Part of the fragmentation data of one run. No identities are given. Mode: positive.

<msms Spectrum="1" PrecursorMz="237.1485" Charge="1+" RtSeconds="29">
<mz>67.0547 79.0545 81.0701 91.0545 93.0698 95.0856 107.0857 109.1013 119.0857 121.0650 121.1015 131.0859 135.0806 149.0964 159.1178 161.0600 163.0761 173.1329 177.1273 191.1432 219.1387 237.1481</mz>
<intensity>0.31 0.41 0.47 0.50 0.51 0.55 0.43 0.32 0.31 0.35 0.38 0.35 0.52 0.38 0.36 0.35 0.41 0.41 0.67 0.52 0.64 1.00</intensity>
</msms>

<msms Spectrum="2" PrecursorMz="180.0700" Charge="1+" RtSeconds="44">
<mz>105.0336 106.0369 124.0395 135.0554</mz>
<intensity>1.00 0.04 0.07 0.16</intensity>
</msms>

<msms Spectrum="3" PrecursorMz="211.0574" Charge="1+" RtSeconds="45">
<mz>70.0655 84.0446 95.0492 121.0286 133.1012 135.0442 137.0597 141.1024 147.1169 151.0754 151.1120 164.0709 165.0661 165.0903 166.0864 175.0873 182.0810 192.0653 192.1017 193.0984 194.0813 211.0575</mz>
<intensity>0.07 0.07 0.15 0.10 0.08 0.16 0.08 0.15 0.08 0.09 0.08 0.10 0.15 0.08 0.16 0.09 0.08 0.07 0.18 0.13 0.11 1.00</intensity>
</msms>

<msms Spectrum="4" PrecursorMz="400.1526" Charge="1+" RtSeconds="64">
<mz>81.0338 100.0758 144.0808 146.0602 159.0921 181.0722 188.0707 189.0744 205.0975 206.1175 224.0919 224.1274</mz>
<intensity>0.03 0.03 0.03 0.20 0.03 0.03 1.00 0.04 0.24 0.04 0.10 0.07</intensity>
</msms>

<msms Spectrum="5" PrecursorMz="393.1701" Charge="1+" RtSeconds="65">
<mz>121.0286 146.0602 181.0720 181.0864 188.0708 189.0740 205.0974 216.1021 217.0987 218.0815</mz>
<intensity>0.04 0.17 0.06 0.03 1.00 0.05 0.28 0.10 0.08 0.08</intensity>
</msms>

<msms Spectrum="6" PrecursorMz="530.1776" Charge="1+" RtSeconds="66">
<mz>146.0602 188.0707 189.0741 205.0974</mz>
<intensity>0.17 1.00 0.04 0.30</intensity>
</msms>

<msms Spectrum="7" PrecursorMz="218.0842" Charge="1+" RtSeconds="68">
<mz>55.0548 56.0500 72.0812 84.0446 87.0265 88.0395 97.0762 101.0235 105.0006 113.0420 122.0271 130.0500 131.0527 154.0862 158.0814 159.0477 159.0918 162.0222 164.0377 172.0973 176.0740 218.0815</mz>
<intensity>0.16 1.00 0.23 0.20 0.10 0.07 0.17 0.08 0.10 0.14 0.36 0.44 0.12 0.11 0.07 0.26 0.07 0.08 0.07 0.07 0.10 0.73</intensity>
</msms>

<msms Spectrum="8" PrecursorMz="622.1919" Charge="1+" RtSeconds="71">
<mz>146.0602 188.0708 189.0741 205.0974 245.0334</mz>
<intensity>0.11 1.00 0.05 0.52 0.04</intensity>
</msms>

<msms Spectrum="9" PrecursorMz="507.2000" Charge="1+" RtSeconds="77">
<mz>127.0755 146.0602 188.0708 189.0740 205.0975</mz>
<intensity>0.06 0.17 1.00 0.07 0.28</intensity>
</msms>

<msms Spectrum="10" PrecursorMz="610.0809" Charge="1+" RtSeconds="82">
<mz>105.0336 192.0333 210.0440 218.0124 228.0547 236.0233 254.0337 255.0370 272.0441 327.1019 345.1128 351.0662 353.0819 369.0769 397.0713 398.0752 415.0818 416.0860</mz>
<intensity>0.06 0.20 0.59 0.04 0.12 0.62 0.99 0.04 0.06 0.25 0.04 0.11 0.06 0.04 1.00 0.07 0.40 0.04</intensity>
</msms>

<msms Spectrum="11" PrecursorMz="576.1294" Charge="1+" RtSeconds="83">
<mz>192.0333 210.0440 218.0118 228.0547 236.0232 254.0337 255.0371 272.0441 327.1016 345.1129 353.0812 397.0712 398.0743 415.0817</mz>
<intensity>0.28 0.89 0.04 0.18 0.62 1.00 0.04 0.05 0.31 0.05 0.08 0.78 0.06 0.31</intensity>
</msms>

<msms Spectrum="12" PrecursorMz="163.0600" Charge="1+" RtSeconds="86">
<mz>105.0336 106.0369 122.0271 134.0601</mz>
<intensity>1.00 0.14 0.04 0.05</intensity>
</msms>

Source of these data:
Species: Homo sapiens
MS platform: Q Exactive
Study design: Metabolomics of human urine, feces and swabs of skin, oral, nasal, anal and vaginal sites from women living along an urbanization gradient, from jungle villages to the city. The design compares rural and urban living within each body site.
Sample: method: C18 positive ESI, Q Exactive; extract: methanol; clinical group: healthy; material: urine
Study: Amerindians UrbanizationGradient
Repository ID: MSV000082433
